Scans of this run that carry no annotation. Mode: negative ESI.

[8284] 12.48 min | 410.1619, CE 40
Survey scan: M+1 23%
{52.006, 31}; {61.987, 129}; {176.843, 41}; {183.011, 293}; {301.784, 49};
{325.184, 999}; {325.226, 66}; {380.376, 33}; {410.163, 110}

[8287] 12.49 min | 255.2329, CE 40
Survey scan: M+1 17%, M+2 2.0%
{255.171, 6}; {255.233, 999}

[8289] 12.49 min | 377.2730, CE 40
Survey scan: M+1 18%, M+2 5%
{61.987, 801}; {90.898, 808}; {152.943, 789}; {284.685, 904}; {301.777, 999};
{301.811, 858}

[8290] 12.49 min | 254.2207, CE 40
{128.577, 69}; {254.221, 999}

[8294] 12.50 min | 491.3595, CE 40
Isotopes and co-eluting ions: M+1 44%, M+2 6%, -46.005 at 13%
{103.915, 511}; {117.134, 455}; {301.772, 848}; {301.809, 999}

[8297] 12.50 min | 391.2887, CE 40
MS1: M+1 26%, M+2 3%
{59.013, 999}; {301.804, 11}; {331.269, 18}

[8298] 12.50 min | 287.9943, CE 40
{59.013, 999}; {99.925, 14}; {115.920, 18}; {116.927, 34}; {158.938, 54};
{203.972, 59}; {227.972, 64}; {229.989, 14}; {287.996, 23}

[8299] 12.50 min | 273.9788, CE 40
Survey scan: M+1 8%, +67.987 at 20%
{59.013, 999}; {99.924, 97}; {116.928, 117}; {158.938, 265}; {196.809, 92};
{203.972, 431}; {217.111, 357}; {228.979, 111}; {229.989, 261}

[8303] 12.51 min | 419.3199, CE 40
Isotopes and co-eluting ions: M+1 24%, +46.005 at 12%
{59.013, 999}; {59.039, 262}; {63.014, 247}; {99.033, 291}; {225.251, 303};
{301.794, 545}

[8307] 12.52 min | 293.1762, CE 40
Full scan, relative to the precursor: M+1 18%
{61.987, 26}; {71.012, 77}; {79.956, 85}; {96.959, 409}; {136.088, 134};
{177.091, 58}; {192.115, 188}; {193.159, 339}; {194.162, 18}; {205.124, 67};
{220.146, 533}; {221.129, 28}; {221.154, 999}; {221.179, 27}; {236.105, 690};
{236.127, 12}; {249.186, 106}; {293.178, 621}

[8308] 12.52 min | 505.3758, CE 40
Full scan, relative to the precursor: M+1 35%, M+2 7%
{59.013, 999}; {93.859, 24}; {301.775, 35}; {301.805, 33}; {304.015, 26};
{325.187, 27}; {445.357, 85}

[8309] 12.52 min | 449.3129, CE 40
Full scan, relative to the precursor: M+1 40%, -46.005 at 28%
{69.922, 481}; {206.085, 450}; {215.921, 406}; {216.231, 389}; {235.832, 353};
{238.272, 360}; {301.796, 999}

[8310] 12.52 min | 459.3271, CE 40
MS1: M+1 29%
{54.975, 53}; {208.920, 49}; {301.781, 61}; {416.087, 60}; {444.764, 61};
{459.327, 999}

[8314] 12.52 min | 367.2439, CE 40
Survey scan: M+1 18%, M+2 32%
{61.987, 530}; {73.077, 536}; {96.959, 661}; {301.786, 999}

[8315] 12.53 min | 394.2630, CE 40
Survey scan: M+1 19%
{59.013, 411}; {61.987, 999}; {82.021, 162}; {96.959, 390}; {143.867, 172};
{301.779, 191}; {309.174, 810}; {378.359, 178}

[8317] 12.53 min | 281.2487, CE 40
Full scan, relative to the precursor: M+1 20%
{281.155, 8}; {281.249, 999}; {281.321, 10}

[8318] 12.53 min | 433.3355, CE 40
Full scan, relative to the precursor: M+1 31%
{59.013, 999}; {61.987, 26}; {192.814, 17}; {301.787, 28}

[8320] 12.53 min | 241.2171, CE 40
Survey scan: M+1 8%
{59.013, 247}; {61.987, 68}; {74.983, 60}; {88.086, 55}; {114.951, 149};
{127.112, 70}; {156.962, 142}; {180.962, 70}; {198.972, 93}; {199.008, 71};
{241.218, 999}

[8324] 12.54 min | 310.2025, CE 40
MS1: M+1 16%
{63.912, 47}; {96.959, 222}; {98.023, 999}; {99.031, 44}; {248.203, 141};
{266.213, 210}; {301.801, 79}

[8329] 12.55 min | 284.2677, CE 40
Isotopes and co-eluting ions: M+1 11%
{58.032, 16}; {183.950, 17}; {284.268, 999}

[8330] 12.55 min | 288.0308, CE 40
{59.013, 999}; {99.925, 20}; {115.920, 19}; {116.928, 17}; {158.938, 41};
{203.973, 60}; {227.972, 65}; {229.989, 18}; {260.972, 12}; {288.031, 15}

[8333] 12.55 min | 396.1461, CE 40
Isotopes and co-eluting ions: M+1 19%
{61.987, 157}; {119.985, 36}; {183.011, 299}; {301.802, 74}; {311.169, 999};
{353.828, 36}; {396.147, 160}

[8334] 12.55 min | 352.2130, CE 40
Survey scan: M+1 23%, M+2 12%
{59.013, 527}; {98.024, 441}; {99.080, 484}; {120.986, 286}; {155.090, 290};
{175.050, 262}; {193.159, 613}; {221.154, 686}; {235.121, 530}; {266.213, 999};
{301.777, 569}; {301.811, 456}

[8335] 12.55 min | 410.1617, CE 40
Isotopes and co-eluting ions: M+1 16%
{61.987, 120}; {69.925, 28}; {183.011, 238}; {246.290, 29}; {297.675, 33};
{301.793, 49}; {305.286, 33}; {325.184, 999}; {410.162, 98}

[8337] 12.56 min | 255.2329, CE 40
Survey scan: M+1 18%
{255.156, 6}; {255.166, 5}; {255.233, 999}; {255.295, 5}

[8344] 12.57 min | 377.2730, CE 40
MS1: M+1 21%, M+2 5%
{53.178, 998}; {70.692, 992}; {86.694, 999}; {94.935, 995}

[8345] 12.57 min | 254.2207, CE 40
{63.965, 41}; {80.851, 49}; {95.841, 41}; {101.922, 48}; {217.703, 50};
{254.221, 999}

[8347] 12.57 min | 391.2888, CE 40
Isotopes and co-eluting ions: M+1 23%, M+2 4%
{59.013, 999}; {301.799, 13}; {331.266, 18}

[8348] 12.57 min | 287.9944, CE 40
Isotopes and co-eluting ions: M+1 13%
{59.013, 999}; {115.920, 24}; {116.927, 22}; {158.938, 46}; {203.973, 49};
{227.972, 59}; {287.995, 14}

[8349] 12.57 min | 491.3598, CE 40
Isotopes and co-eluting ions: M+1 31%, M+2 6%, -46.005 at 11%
{60.356, 444}; {69.301, 419}; {71.329, 445}; {78.345, 411}; {107.108, 428};
{107.455, 695}; {112.758, 461}; {136.800, 441}; {163.710, 464}; {216.296, 483};
{246.457, 496}; {301.778, 999}

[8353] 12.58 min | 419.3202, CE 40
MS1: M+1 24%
{59.013, 999}; {61.918, 316}; {61.987, 404}; {95.871, 325}; {138.835, 292};
{198.948, 303}; {301.778, 335}; {302.955, 347}; {376.895, 278}

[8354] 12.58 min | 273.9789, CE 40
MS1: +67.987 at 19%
{59.013, 999}; {158.938, 263}; {166.088, 61}; {182.974, 67}; {202.805, 84};
{203.972, 527}; {217.110, 354}; {229.989, 122}

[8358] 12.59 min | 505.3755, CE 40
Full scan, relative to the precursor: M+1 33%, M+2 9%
{59.013, 999}; {331.267, 27}; {334.867, 26}; {445.355, 88}

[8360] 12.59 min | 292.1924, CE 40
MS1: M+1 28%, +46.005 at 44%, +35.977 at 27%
{59.013, 196}; {61.987, 762}; {79.957, 149}; {98.024, 418}; {132.061, 102};
{136.089, 461}; {191.132, 133}; {193.159, 999}; {216.754, 111}; {235.121, 236};
{248.201, 728}; {292.192, 502}

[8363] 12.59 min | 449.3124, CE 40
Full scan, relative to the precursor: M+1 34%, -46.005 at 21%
{61.987, 531}; {231.841, 465}; {301.774, 999}; {301.810, 994}

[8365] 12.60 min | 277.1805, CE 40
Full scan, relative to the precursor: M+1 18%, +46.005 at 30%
{59.013, 201}; {61.987, 309}; {79.956, 261}; {87.065, 34}; {205.161, 64};
{277.183, 999}

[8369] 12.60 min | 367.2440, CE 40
{63.530, 765}; {142.358, 798}; {301.787, 999}

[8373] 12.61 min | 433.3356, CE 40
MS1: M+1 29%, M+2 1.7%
{59.013, 999}; {61.987, 15}; {62.022, 16}; {265.917, 17}; {300.169, 21};
{312.173, 24}; {392.045, 16}

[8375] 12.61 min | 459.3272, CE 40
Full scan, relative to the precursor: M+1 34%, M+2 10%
{51.036, 57}; {56.049, 60}; {137.032, 57}; {138.129, 53}; {179.146, 65};
{283.204, 63}; {301.791, 68}; {459.328, 999}

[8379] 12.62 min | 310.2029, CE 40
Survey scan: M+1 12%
{66.940, 42}; {96.959, 112}; {98.024, 999}; {155.114, 50}; {248.203, 157};
{266.213, 191}; {292.195, 43}; {301.784, 143}

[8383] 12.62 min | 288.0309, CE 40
{59.013, 999}; {99.924, 18}; {115.919, 25}; {116.927, 24}; {158.938, 52};
{203.973, 55}; {227.973, 74}; {288.029, 20}

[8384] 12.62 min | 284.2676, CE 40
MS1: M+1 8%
{52.440, 18}; {64.046, 18}; {80.497, 17}; {157.179, 22}; {284.268, 999}

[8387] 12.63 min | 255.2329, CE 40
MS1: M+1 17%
{115.919, 6}; {255.233, 999}

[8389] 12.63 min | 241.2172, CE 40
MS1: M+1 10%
{59.013, 363}; {74.970, 43}; {114.950, 99}; {115.920, 116}; {138.951, 57};
{156.962, 155}; {156.998, 77}; {198.972, 49}; {199.009, 56}; {241.217, 999}

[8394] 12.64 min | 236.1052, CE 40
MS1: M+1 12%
{59.013, 75}; {69.951, 51}; {79.957, 75}; {110.981, 58}; {148.052, 108};
{164.893, 58}; {177.091, 428}; {192.116, 295}; {217.088, 96}; {218.096, 80};
{236.105, 999}

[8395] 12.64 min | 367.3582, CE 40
{92.872, 66}; {95.881, 73}; {96.959, 87}; {301.792, 138}; {367.357, 999}

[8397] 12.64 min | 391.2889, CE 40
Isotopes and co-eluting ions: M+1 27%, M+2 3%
{59.013, 999}; {237.744, 10}; {301.789, 17}; {331.268, 21}

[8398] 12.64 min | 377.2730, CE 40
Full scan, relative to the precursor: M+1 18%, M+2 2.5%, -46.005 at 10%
{115.919, 999}; {158.974, 403}; {255.064, 200}; {255.139, 187}; {255.233, 211};
{276.135, 179}; {301.794, 382}

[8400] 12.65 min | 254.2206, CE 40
{74.006, 50}; {112.025, 56}; {147.195, 54}; {155.889, 55}; {180.144, 49};
{204.031, 55}; {254.221, 999}

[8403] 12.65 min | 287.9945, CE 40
{59.013, 999}; {99.924, 20}; {115.919, 20}; {116.928, 34}; {158.938, 58};
{203.972, 67}; {227.973, 66}; {229.988, 16}; {260.969, 15}; {287.993, 17}

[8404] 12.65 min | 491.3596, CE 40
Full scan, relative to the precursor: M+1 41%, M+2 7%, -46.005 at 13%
{152.175, 420}; {167.076, 486}; {301.780, 999}; {316.754, 518}

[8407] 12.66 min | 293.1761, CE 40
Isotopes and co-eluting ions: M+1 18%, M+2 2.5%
{61.987, 26}; {71.013, 65}; {79.956, 47}; {96.959, 149}; {136.088, 147};
{177.091, 49}; {192.115, 164}; {193.159, 283}; {194.162, 20}; {200.152, 12};
{205.122, 67}; {215.856, 12}; {218.094, 17}; {220.147, 539}; {221.129, 23};
{221.154, 999}; {221.179, 24}; {235.133, 12}; {236.078, 27}; {236.105, 764};
{249.186, 113}; {293.176, 362}

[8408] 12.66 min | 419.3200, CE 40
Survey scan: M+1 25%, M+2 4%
{59.013, 999}; {65.074, 366}; {146.820, 308}; {196.864, 283}; {245.173, 303};
{301.800, 522}; {397.160, 333}

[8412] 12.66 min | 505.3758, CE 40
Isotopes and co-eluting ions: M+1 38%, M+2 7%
{59.013, 999}; {135.916, 24}; {189.911, 32}; {199.209, 28}; {260.255, 30};
{274.192, 26}; {301.804, 42}; {361.696, 26}; {445.354, 93}; {462.141, 26}

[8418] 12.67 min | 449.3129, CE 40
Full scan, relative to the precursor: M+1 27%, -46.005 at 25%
{64.045, 479}; {214.808, 433}; {226.253, 522}; {301.807, 999}; {370.056, 465}

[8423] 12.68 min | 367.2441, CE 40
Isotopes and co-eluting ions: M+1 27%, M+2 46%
{51.847, 827}; {54.573, 830}; {66.717, 855}; {80.465, 779}; {99.505, 783};
{153.581, 999}; {230.224, 828}; {289.306, 831}

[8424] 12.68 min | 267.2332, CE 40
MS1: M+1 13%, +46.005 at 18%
{55.977, 94}; {267.233, 999}

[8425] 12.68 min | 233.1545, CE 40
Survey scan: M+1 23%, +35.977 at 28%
{59.013, 43}; {87.017, 34}; {139.005, 37}; {181.945, 32}; {233.154, 999}

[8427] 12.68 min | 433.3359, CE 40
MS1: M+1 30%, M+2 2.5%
{59.013, 999}; {126.887, 18}; {137.845, 20}; {247.956, 21}; {301.772, 46};
{301.810, 34}

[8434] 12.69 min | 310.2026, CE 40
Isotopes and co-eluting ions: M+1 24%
{96.959, 74}; {98.024, 999}; {135.045, 49}; {168.047, 52}; {248.203, 88};
{266.212, 123}; {292.191, 88}; {301.800, 86}; {310.207, 91}

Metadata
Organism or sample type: Homo sapiens; Rickettsia parkeri
Mass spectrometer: Thermo Q Exactive HF hybrid Orbitrap
Study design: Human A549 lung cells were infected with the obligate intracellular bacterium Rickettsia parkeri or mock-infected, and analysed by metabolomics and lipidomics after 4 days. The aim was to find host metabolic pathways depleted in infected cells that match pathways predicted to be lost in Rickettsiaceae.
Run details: strain: A549; treatment: Rickettsia parkeri infection; time: 4 days; material: A549 cells
Data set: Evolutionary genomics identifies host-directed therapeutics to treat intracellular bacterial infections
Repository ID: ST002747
